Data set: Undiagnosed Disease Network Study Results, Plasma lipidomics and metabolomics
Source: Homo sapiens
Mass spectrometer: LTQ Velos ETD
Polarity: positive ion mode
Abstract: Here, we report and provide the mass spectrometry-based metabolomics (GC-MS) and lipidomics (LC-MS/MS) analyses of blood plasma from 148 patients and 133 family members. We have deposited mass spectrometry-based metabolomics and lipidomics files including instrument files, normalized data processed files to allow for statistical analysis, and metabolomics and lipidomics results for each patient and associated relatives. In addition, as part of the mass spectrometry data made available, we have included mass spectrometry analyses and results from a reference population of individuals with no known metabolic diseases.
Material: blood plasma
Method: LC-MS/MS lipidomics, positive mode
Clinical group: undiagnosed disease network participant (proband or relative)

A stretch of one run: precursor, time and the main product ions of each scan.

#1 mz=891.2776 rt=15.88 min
  872.6956;999
  831.5240;848
  697.6318;488
  833.9850;422
  832.5986;400
  805.6079;370
  803.5427;341
  788.7188;308
  572.8229;296
  728.1522;282
  675.5837;232
  554.3648;221
  873.6849;217
  748.9897;209
  286.2126;207
  860.1806;207
  784.3409;172
  806.6157;140
  814.9448;136
  816.3172;127
  249.1122;123
  762.4129;119

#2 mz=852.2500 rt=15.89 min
  816.9448;999
  355.0280;349
  357.0448;305
  792.5129;192
  356.0889;174
  447.0992;107
  815.3802;101
  371.0431;98
  280.9575;98
  373.0224;94
  503.1110;89
  505.1107;87
  340.9852;86
  579.0208;83
  445.1888;83
  793.4203;77
  576.7843;75
  429.0096;69
  431.0732;61
  446.0068;51
  504.1856;47
  834.6882;45

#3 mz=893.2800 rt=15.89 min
  817.5618;999
  816.5679;832
  834.5333;621
  835.6412;368
  492.4892;327
  833.4325;230
  493.4480;219
  511.4005;183
  510.5104;129
  559.4303;119
  876.4663;113
  803.2902;99
  300.2091;93
  862.4590;91
  611.5670;87
  874.6196;86
  832.3080;78
  402.1453;68
  875.4669;62
  861.3948;60
  654.5401;58
  775.6387;57

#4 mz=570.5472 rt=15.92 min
  272.2011;999
  225.0815;439
  254.2034;233
  328.2358;160
  496.4271;141
  134.9766;87
  271.2712;76
  123.0567;50
  149.0170;49
  207.1593;46
  137.0193;35
  120.9837;33
  151.0495;31
  158.1322;30
  514.4934;29
  125.0436;27
  553.4230;26
  172.0916;26
  163.0313;25
  153.0411;25
  253.3014;21
  371.1575;21

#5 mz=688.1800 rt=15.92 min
  357.0676;999
  223.0638;898
  355.0702;877
  281.0512;736
  356.0711;502
  283.0482;484
  299.0615;358
  282.0514;339
  225.0576;250
  224.0639;222
  431.0868;222
  301.0590;215
  184.0737;161
  207.0318;146
  285.0095;141
  341.0168;121
  343.0141;117
  300.0633;114
  429.0887;113
  266.9985;108
  287.0059;98
  268.9969;97

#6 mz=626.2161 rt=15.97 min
  355.0703;999
  281.0512;358
  223.0638;346
  341.0180;259
  266.9994;174
  285.0098;163
  299.0620;147
  359.0286;108
  225.0434;76
  429.0892;73
  371.1010;56
  207.0329;55
  149.0451;52
  297.0826;41
  147.0656;27

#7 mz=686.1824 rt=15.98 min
  355.0704;999
  281.0513;665
  223.0639;556
  299.0619;261
  429.0889;154
  341.0181;150
  225.0434;141
  285.0100;134
  266.9997;123
  207.0326;102
  359.0288;63
  297.0821;56
  371.1018;42

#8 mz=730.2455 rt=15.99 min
  355.0699;999
  341.0179;636
  281.0512;309
  359.0288;255
  266.9991;186
  285.0098;183
  429.0885;161
  299.0616;148
  223.0636;143
  149.0449;106
  225.0436;92
  221.0846;80
  207.0317;72
  147.0658;68
  371.0983;66
  251.0950;63
  184.0740;38
  415.0390;36
  400.9828;33
  155.8662;22

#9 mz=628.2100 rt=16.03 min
  357.0675;999
  355.0703;637
  356.0701;408
  223.0637;387
  281.0511;344
  343.0157;275
  283.0480;260
  285.0089;197
  225.0594;184
  282.0514;166
  341.0166;149
  266.9976;136
  299.0616;128
  287.0068;120
  361.0252;119
  268.9967;118
  301.0603;109
  431.0860;96
  149.0455;92
  286.0102;83
  207.0329;76
  300.0632;74

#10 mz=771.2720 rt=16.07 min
  711.5184;999
  739.6512;995
  753.6004;756
  713.4150;752
  712.4163;632
  752.4951;553
  668.4555;539
  697.4000;511
  184.0561;435
  740.5324;362
  754.7382;320
  653.0549;295
  762.8502;281
  683.2785;277
  548.2635;257
  483.4005;228
  405.2587;227
  475.4899;220
  686.2849;214
  641.5478;210
  727.4789;208
  698.4702;204

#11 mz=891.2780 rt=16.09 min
  831.4689;999
  873.5915;533
  872.6834;481
  697.3740;315
  832.5317;310
  805.6042;250
  859.6291;237
  806.4342;180
  830.5695;154
  698.7850;122
  676.4943;119
  861.5797;115
  848.4583;108
  647.4207;107
  353.1750;107
  506.8390;105
  855.4205;100
  671.1171;90
  813.6020;88
  854.4834;88
  793.4721;88
  570.5175;84

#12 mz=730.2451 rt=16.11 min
  355.0705;999
  341.0188;563
  281.0511;294
  359.0283;251
  266.9999;173
  429.0882;172
  285.0098;166
  223.0640;120
  299.0621;109
  225.0430;96
  251.0954;94
  149.0451;75
  147.0655;71
  221.0844;61
  371.1017;52
  207.0317;51
  239.0951;26
  671.2878;24
  176.0508;23
  622.1426;22
  550.8596;21
  173.2070;21

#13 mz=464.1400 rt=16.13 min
  343.0155;999
  361.0267;464
  431.0863;236
  341.0163;214
  149.0447;163
  342.0182;150
  147.0659;90
  360.0287;68
  359.0291;65
  151.0412;61
  150.0443;41
  225.0437;32
  91.0559;27
  262.2166;25
  311.8985;24
  344.9975;23
  207.0320;23
  396.4633;22
  238.1370;20

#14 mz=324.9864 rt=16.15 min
  307.2771;999
  278.3141;753
  209.1916;409
  265.1525;379
  123.1272;328
  279.2905;290
  289.1650;259
  237.1503;217
  294.7487;201
  264.2454;177
  306.3577;138
  297.2585;137
  239.0724;114
  136.8509;113
  308.2083;103
  153.1717;101
  248.2000;101
  227.0281;100
  183.1439;92
  169.1937;82
  100.0430;78
  99.0968;70

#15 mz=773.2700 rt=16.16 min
  184.0735;999
  444.2192;521
  654.4161;260
  503.2896;146
  282.0418;81
  185.0768;71
  624.4053;69
  714.4261;58
  172.1397;49
  332.3523;49
  561.1922;48
  553.5441;47
  148.9498;45
  638.0489;45
  216.2047;45
  648.6187;45
  355.7592;43
  429.1076;42
  187.8728;40
  193.0183;39
  247.2180;39
  138.8423;37

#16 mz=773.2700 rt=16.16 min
  714.3837;999
  755.5451;555
  184.1156;426
  503.2651;387
  444.1227;379
  654.5074;336
  756.5259;252
  624.4454;207
  475.3006;120
  713.1595;113
  754.5204;83
  741.4738;82
  385.3846;68
  696.3960;67
  634.2829;63
  416.0530;60
  521.2468;60
  764.1063;55
  684.9774;55
  667.6372;52
  590.4619;46
  239.9749;45

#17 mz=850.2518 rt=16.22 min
  355.0127;999
  814.9669;819
  832.5688;737
  503.0557;284
  371.0192;281
  445.0406;272
  429.0422;237
  790.4453;180
  791.5395;169
  281.0902;167
  577.1461;139
  519.0486;122
  266.8800;95
  340.9868;94
  297.0591;56
  593.1562;43
  813.3066;39
  831.6772;36
  818.8749;36
  299.0206;36
  576.5433;35
  501.9915;29

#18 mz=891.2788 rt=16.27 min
  831.5631;999
  805.7437;679
  724.5319;575
  872.6558;533
  873.6777;500
  832.6866;476
  828.5905;409
  723.5899;349
  806.7121;325
  830.8286;178
  848.9685;165
  859.6540;152
  854.2683;139
  846.7142;136
  861.1598;125
  708.8037;122
  763.6043;99
  838.9933;94
  857.8823;93
  809.2346;90
  868.9774;86
  643.4901;84

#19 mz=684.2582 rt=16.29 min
  355.0705;999
  184.0736;909
  281.0513;258
  341.0175;186
  266.9993;154
  285.0099;151
  223.0640;130
  221.0846;116
  299.0618;114
  359.0295;79
  149.0453;66
  262.2531;60
  185.0772;54
  400.9853;51
  225.0434;40
  429.0908;38
  147.0656;36
  415.0374;34
  207.0329;25
  125.0000;23
  501.4889;21

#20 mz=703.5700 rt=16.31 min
  183.9934;999
  184.9630;293
  685.4933;115
  185.9704;100
  684.5071;58

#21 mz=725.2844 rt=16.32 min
  541.4788;999
  665.4715;408
  540.4763;172
  146.9821;155
  542.4818;153
  666.4756;78
  664.4673;43
  501.4865;28
  519.4975;22

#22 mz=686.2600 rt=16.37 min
  357.0679;999
  355.0704;717
  356.0700;452
  281.0523;303
  266.9994;207
  223.0643;199
  283.0493;187
  285.0110;175
  343.0176;149
  221.0855;133
  184.0737;107
  287.0056;107
  282.0498;100
  299.0598;93
  268.9971;81
  301.0619;80
  341.0159;78
  342.0168;75
  359.0275;71
  294.9254;58
  222.0827;57
  663.8651;55

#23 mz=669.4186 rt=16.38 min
  611.4305;999
  651.7018;445
  613.3336;327
  651.0866;233
  660.7878;195
  609.3820;185
  637.2665;183
  652.5465;180
  634.9962;145
  545.0974;143
  517.1014;94
  483.2628;85
  523.2653;82
  555.2106;78
  287.0617;77
  620.4758;76
  598.0115;70
  329.7714;70
  399.2674;68
  557.5624;63
  415.0001;62
  591.8643;60

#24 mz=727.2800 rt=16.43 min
  667.4086;999
  668.4641;253
  666.2635;193
  184.0368;169
  709.5286;129
  392.2787;97
  669.3897;76
  393.2489;63
  586.6196;53
  664.6577;48
  710.3602;47
  642.0826;40
  565.1991;38
  367.1052;37
  698.6846;37
  708.4802;35
  700.8661;33
  543.3537;31
  570.4263;30
  553.3120;29
  639.2753;26
  582.4432;25

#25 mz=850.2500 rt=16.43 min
  667.5253;999
  791.5175;771
  790.5075;668
  666.5161;532
  184.0735;469
  355.0692;201
  341.0168;124
  665.5101;91
  281.0534;87
  532.3897;57
  213.2296;54
  721.3455;53
  339.7912;51
  146.0692;50
  752.7896;49
  313.8900;48
  304.3195;46
  94.9983;44
  608.2817;43
  456.1050;41
  529.6626;41
  538.4106;41

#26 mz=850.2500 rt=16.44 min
  832.5395;999
  791.4720;876
  790.4971;676
  814.9522;614
  355.0454;601
  445.0531;233
  519.0837;223
  429.1223;221
  577.0258;188
  503.1174;179
  371.0591;171
  593.1375;162
  340.9919;125
  281.0783;95
  789.5098;89
  667.5418;64
  266.9740;52
  223.0612;47
  359.0280;40
  799.3076;33
  666.6979;32
  184.1039;31

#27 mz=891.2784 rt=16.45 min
  831.5496;999
  806.4507;864
  872.5742;457
  805.3444;414
  873.4357;372
  832.4897;312
  830.4238;266
  808.5933;249
  803.6193;231
  450.1588;200
  854.9897;185
  859.3373;174
  885.1258;162
  371.8412;157
  669.3641;149
  828.4636;138
  723.6375;129
  887.3210;123
  802.7372;116
  815.3715;114
  874.5485;112
  663.3256;110

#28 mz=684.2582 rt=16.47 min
  355.0703;999
  184.0735;367
  281.0514;253
  266.9992;163
  285.0098;150
  341.0180;143
  221.0849;137
  299.0621;107
  223.0644;95
  149.0446;89
  359.0303;57
  400.9865;51
  147.0659;45
  371.0994;44
  429.0888;40
  415.0389;38
  225.0436;31
  239.0936;26
  297.0850;23
  653.7612;21

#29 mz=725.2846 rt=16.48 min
  541.4788;999
  665.4715;420
  542.4818;208
  540.4766;159
  146.9820;157
  666.4758;113
  664.4694;36
  519.4965;26

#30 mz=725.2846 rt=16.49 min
  665.3797;999
  666.3662;263
  664.4496;106
  541.4087;51

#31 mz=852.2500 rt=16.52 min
  792.4172;999
  793.3843;875
  817.1035;770
  355.0211;673
  357.0346;649
  834.5699;484
  816.4188;424
  355.9755;292
  429.0912;287
  595.1010;253
  505.0878;244
  447.0260;234
  521.0372;204
  431.0700;201
  280.9339;186
  445.0262;184
  791.4084;181
  450.2854;176
  519.1132;173
  578.9748;168
  370.9600;154
  446.1066;144

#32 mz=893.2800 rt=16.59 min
  808.3635;999
  627.4749;727
  874.5770;650
  875.4632;564
  833.4895;554
  633.5198;377
  723.4633;357
  651.3158;345
  834.5483;327
  807.3032;300
  861.2496;267
  832.6980;230
  835.5211;213
  567.1940;209
  593.2047;202
  706.4546;176
  679.3928;164
  589.4003;161
  609.3653;160
  494.2181;147
  792.5447;146
  862.6739;142

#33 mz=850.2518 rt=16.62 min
  184.0735;999
  666.5139;566
  667.5250;492
  790.5086;191
  791.5114;153
  355.0666;75
  146.9817;74
  399.4322;69
  341.0151;53
  475.3991;52
  243.2953;51
  653.1567;50
  275.8547;49
  277.7246;48
  434.2717;47
  710.5328;47
  281.1136;45
  257.2419;42
  382.3324;42
  102.9676;40

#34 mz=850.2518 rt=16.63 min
  814.8996;999
  354.9903;913
  791.4557;466
  790.4987;434
  832.5910;341
  445.0400;317
  370.9565;291
  429.0405;262
  281.0834;223
  503.1288;222
  789.7924;157
  519.0754;146
  593.1603;143
  266.9397;135
  576.8484;125
  340.9688;112
  831.6465;93
  813.0190;70
  297.0916;56
  765.1908;49
  299.0897;39
  389.1053;38

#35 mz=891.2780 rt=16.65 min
  873.5615;999
  872.6572;952
  831.4675;943
  832.3675;650
  586.7860;522
  805.6439;450
  803.1044;397
  830.4312;386
  860.3135;341
  806.4396;335
  631.5506;299
  874.3852;289
  833.8744;274
  534.9485;270
  607.2082;250
  668.7726;249
  859.5043;245
  630.4785;242
  763.4594;233
  701.5961;233
  343.2364;231
  829.7174;231

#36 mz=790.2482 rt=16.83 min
  355.0702;999
  237.0794;659
  341.0181;544
  281.0512;450
  359.0291;223
  285.0098;221
  266.9992;193
  299.0618;184
  223.0639;133
  149.0452;132
  429.0891;128
  415.0373;94
  147.0661;87
  184.0738;71
  225.0434;63
  221.0844;62
  207.0330;56
  371.0999;55
  311.0971;34
  326.9629;26
  297.0855;25
  163.0607;22

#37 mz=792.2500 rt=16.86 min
  355.0700;999
  237.0794;999
  357.0679;834
  356.0707;563
  341.0182;541
  281.0510;474
  343.0158;388
  184.0734;369
  342.0177;268
  239.0762;266
  238.0800;250
  285.0090;244
  266.9986;223
  149.0452;217
  361.0266;216
  283.0485;213
  299.0620;210
  359.0283;182
  223.0636;162
  282.0513;152
  360.0278;132
  431.0901;129

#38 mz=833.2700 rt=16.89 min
  183.9940;999
  814.6298;465
  773.5363;382
  815.6118;273
  489.4808;221
  420.4110;202
  403.1395;191
  787.8944;181
  774.6362;166
  448.5359;149
  659.7160;134
  355.1443;128
  327.0408;120
  443.5064;113
  818.7676;110
  451.2047;105
  429.2258;105
  415.0142;103
  296.0079;98
  745.4142;98
  437.2084;96
  664.4116;92

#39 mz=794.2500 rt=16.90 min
  184.0734;999
  357.0678;539
  237.0795;416
  239.0762;303
  343.0157;280
  358.0680;231
  356.0720;230
  355.0696;223
  283.0474;210
  359.0645;183
  238.0811;161
  342.0184;151
  281.0513;150
  344.0159;121
  282.0520;115
  341.0179;110
  361.0273;102
  149.0446;99
  267.0005;89
  301.0594;88
  287.0078;83
  299.0592;83

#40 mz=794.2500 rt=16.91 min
  744.9113;999
  505.0062;506
  506.9846;497
  759.0959;385
  506.0033;308
  430.9779;245
  282.9691;189
  373.0210;150
  433.0029;140
  280.9561;138
  447.0729;134
  356.9697;121
  429.9750;119
  432.0331;117
  504.0009;108
  281.9702;94
  284.0558;81
  355.9868;78
  502.9645;77
  521.1469;76
  743.4807;76
  449.1324;73

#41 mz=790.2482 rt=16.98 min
  355.0703;999
  237.0794;774
  341.0181;554
  281.0511;480
  359.0286;255
  285.0097;229
  299.0617;214
  266.9994;202
  223.0638;142
  429.0879;142
  149.0450;128
  225.0430;93
  415.0368;88
  147.0659;82
  371.1013;67
  207.0327;63
  221.0840;63
  311.0980;38
  326.9650;32
  184.0732;29
  163.0613;27
  324.9872;26

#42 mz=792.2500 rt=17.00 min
  184.0734;999
  355.0695;687
  237.0794;629
  357.0677;548
  356.0708;365
  341.0168;357
  281.0520;338
  343.0147;261
  266.9996;183
  239.0764;170
  359.0290;166
  342.0174;158
  283.0485;150
  238.0807;146
  149.0453;133
  285.0106;130
  225.0441;125
  282.0515;118
  361.0273;113
  223.0637;100
  360.0274;100
  299.0612;82

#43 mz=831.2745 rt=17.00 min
  184.0812;999
  507.4630;345
  489.4612;272
  747.5742;203
  815.5991;187
  772.5217;165
  773.5979;156
  222.1003;151
  604.1863;137
  251.2540;130
  749.9214;124
  476.3662;105
  750.6343;99
  502.4080;80
  813.6428;79
  250.1486;78
  814.4620;65
  647.5779;64
  789.1901;62
  491.0505;61
  630.4187;59
  578.2000;58

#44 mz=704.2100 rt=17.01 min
  183.9186;999
  597.1365;521
  669.0722;274
  685.7085;250
  185.0558;222
  686.6105;209
  652.8290;181
  581.0308;168
  186.0363;132
  565.0500;128
  694.8940;128
  617.4702;112
  595.2817;93
  504.3070;92
  596.0515;82
  503.1772;77
  673.5944;75
  602.5378;70
  460.3087;67
  580.1475;59
  627.1940;57
  445.0344;56

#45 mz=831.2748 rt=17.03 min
  184.0154;999
  506.4655;335
  250.2425;331
  488.4747;264
  489.5393;219
  772.4390;199
  711.4435;182
  771.4608;157
  507.4244;148
  185.0909;133
  251.1368;65
  812.5817;54
  794.5421;53
  520.1639;52
  788.4994;49
  742.7851;49
  576.3062;46
  603.3235;43
  668.5557;40
  477.4221;39
  679.3669;38
  743.5821;37

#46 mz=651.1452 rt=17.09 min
  221.0847;999
  400.9852;648
  149.0451;634
  147.0659;390
  341.0183;360
  475.0035;318
  355.0705;258
  225.0435;211
  239.0952;200
  281.0514;194
  359.0286;169
  207.0329;134
  418.9955;119
  285.0098;106
  266.9997;103
  299.0617;77
  167.0554;31
  326.9702;29
  458.9715;27
  415.0406;27
  324.9866;26
  489.0584;25

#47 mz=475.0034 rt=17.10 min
  419.1796;999
  458.6793;934
  457.3697;697
  456.4134;416
  418.2355;366
  459.9244;363
  416.2787;320
  442.6555;256
  415.3102;238
  335.2834;209
  141.1807;187
  99.0995;141
  307.1194;138
  340.2332;133
  236.2614;132
  417.1661;127
  209.0995;127
  387.3710;117
  289.0363;115
  466.2158;112
  445.2953;109
  123.0333;108

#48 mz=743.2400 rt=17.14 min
  560.5015;999
  684.4949;844
  184.0732;295
  146.9818;204
  502.3315;183
  476.3141;106
  503.3308;91
  574.4902;89
  619.4728;75
  506.4932;61
  615.4100;58
  489.4854;57
  668.4360;55
  477.3185;52
  456.2904;48
  455.7883;47
  585.8827;43
  573.4859;43
  575.4836;42
  332.8130;39
  602.4085;38
  356.9441;38

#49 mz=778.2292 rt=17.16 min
  146.9819;999
  595.4703;985
  573.4877;459
  355.0701;422
  281.0513;207
  341.0182;197
  719.4614;192
  184.0735;174
  266.9992;122
  223.0642;113
  359.0280;93
  285.0098;87
  299.0621;74
  465.2383;69
  225.0433;63
  429.0893;39
  149.0450;38
  207.0333;37
  147.0658;28
  439.2224;27
  237.2232;26
  95.0853;24

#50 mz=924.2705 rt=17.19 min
  355.0705;999
  341.0184;565
  281.0515;402
  266.9998;316
  285.0100;301
  359.0289;245
  299.0623;168
  223.0639;139
  149.0452;130
  225.0434;112
  429.0889;89
  147.0658;81
  207.0327;74
  221.0847;70
  415.0392;54
  371.1007;39
  324.9863;34
  209.0116;22
  326.9631;22
  344.9768;21

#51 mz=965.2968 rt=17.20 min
  947.7374;999
  880.5031;837
  907.5129;678
  905.4963;611
  829.4874;551
  828.5090;467
  906.5796;424
  922.4442;414
  946.5381;375
  603.4396;361
  802.3957;355
  616.6439;303
  934.5916;299
  860.2872;296
  781.5903;257
  846.4343;255
  692.3828;250
  863.4169;243
  890.6307;237
  779.6417;224
  853.2761;216
  277.1549;200

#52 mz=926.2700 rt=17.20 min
  355.0701;999
  357.0686;515
  341.0177;508
  356.0705;427
  281.0513;411
  343.0160;302
  266.9988;287
  285.0096;270
  342.0172;256
  359.0277;217
  223.0641;201
  299.0621;185
  283.0483;184
  149.0452;172
  282.0504;166
  268.9960;124
  287.0075;121
  361.0262;116
  221.0852;111
  360.0303;110
  225.0449;109
  300.0613;107

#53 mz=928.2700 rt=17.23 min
  893.1106;999
  430.9944;660
  892.4749;427
  356.9859;411
  430.0151;361
  431.9927;314
  428.9634;310
  355.9517;276
  432.9658;243
  354.9506;228
  342.8911;188
  372.9755;180
  446.9261;159
  283.0226;119
  357.9883;114
  445.9573;104
  370.9598;102
  340.9506;100
  358.9676;95
  371.9954;82
  505.0455;79
  341.9263;75

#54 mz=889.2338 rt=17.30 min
  803.3674;999
  829.4099;598
  804.3805;579
  828.4198;428
  526.1669;412
  429.0655;209
  502.3211;185
  871.5746;165
  870.7635;153
  830.5539;136
  608.3765;125
  503.2923;113
  527.3313;72
  826.4805;66
  869.8123;56
  859.5268;55
  355.0784;52
  629.3547;50
  341.0880;46
  786.2878;46
  667.4251;42
  836.4513;42

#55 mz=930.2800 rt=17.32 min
  895.1659;999
  431.0571;310

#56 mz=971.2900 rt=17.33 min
  828.4185;999
  955.0878;845
  886.5226;607
  885.7802;554
  343.9796;427
  778.4260;414
  450.9583;384
  911.6151;363
  581.1193;326
  842.8077;308
  900.0916;297
  870.5292;286
  749.2132;284
  610.6004;229
  525.1122;226
  938.3794;219
  908.7272;216
  371.0189;195
  889.5737;190
  667.4793;187
  883.4252;179
  341.0292;174

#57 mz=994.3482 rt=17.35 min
  909.4391;999
  976.7788;619
  908.6273;606
  906.0726;388
  355.1762;284
  429.0742;243
  975.7997;208
  907.6584;201
  802.6622;158
  889.3876;140
  371.1757;124
  934.1956;122
  932.8671;103
  502.7613;100
  281.1067;93
  628.3361;90
  621.9664;84
  829.7422;81
  833.3714;78
  740.1875;78
  690.2993;73
  652.4584;71

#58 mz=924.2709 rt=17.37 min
  355.0702;999
  341.0180;511
  281.0510;322
  266.9990;235
  285.0094;235
  359.0283;188
  299.0616;156
  223.0635;113
  429.0890;109
  149.0450;98
  225.0434;75
  147.0660;57
  221.0851;47
  207.0327;44
  415.0354;44
  371.1020;29
  400.9898;23

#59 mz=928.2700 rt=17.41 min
  893.2895;999
  431.0696;665
  429.0467;344
  357.0720;325
  430.0906;308
  432.1113;291
  892.6724;268
  355.0066;222
  433.0183;192
  356.0656;189
  373.0874;147
  358.1590;142
  447.1340;137
  343.0124;122
  359.1340;109
  342.0396;103
  341.1190;100
  891.8909;99
  372.0414;99
  371.1831;89
  505.1597;88
  281.0278;79

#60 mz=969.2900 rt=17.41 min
  883.7034;999
  355.1351;465
  953.1323;439
  602.5090;375
  888.0379;295
  916.3505;244
  884.5263;228
  910.4457;216
  880.7179;215
  445.2117;188
  595.3201;188
  933.8300;186
  839.4225;145
  870.4850;135
  737.5431;132
  909.0491;121
  926.6740;109
  341.6863;96
  501.3225;94
  506.5408;81
  689.6349;72
  771.6818;61

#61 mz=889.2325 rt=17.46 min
  621.4854;999
  146.9819;585
  745.4791;421
  599.5051;269
  804.5481;239
  502.3324;50
  184.0730;48
  620.4769;40
  348.9647;30
  777.8207;30
  280.9730;28
  173.1662;27
  761.8242;26
  706.6175;26
  429.9314;25
  106.1441;25
  112.8972;24
  220.0127;24
  95.9351;24
  591.0616;23
  138.8462;22
  179.9707;21

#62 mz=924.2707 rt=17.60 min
  355.0704;999
  341.0180;552
  281.0510;348
  285.0094;315
  266.9990;293
  359.0292;288
  299.0614;170
  149.0446;152
  223.0638;135
  225.0432;125
  147.0658;91
  207.0336;87
  429.0847;85
  621.4691;72
  221.0844;66
  184.0738;56
  146.9829;48
  371.1017;47
  634.5557;44
  240.2094;44
  479.9067;42
  475.2960;39

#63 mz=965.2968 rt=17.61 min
  880.5831;999
  804.5859;219
  947.4478;215
  883.5241;104
  631.5232;92
  805.7769;84
  905.7026;83
  782.8689;75
  685.2174;71
  882.6367;66
  948.5223;61
  806.5538;60
  891.4631;55
  645.1213;50
  892.7627;50
  877.1617;48
  820.8062;45
  875.7767;39
  563.6425;37
  884.5612;36
  932.8663;36
  862.3688;33
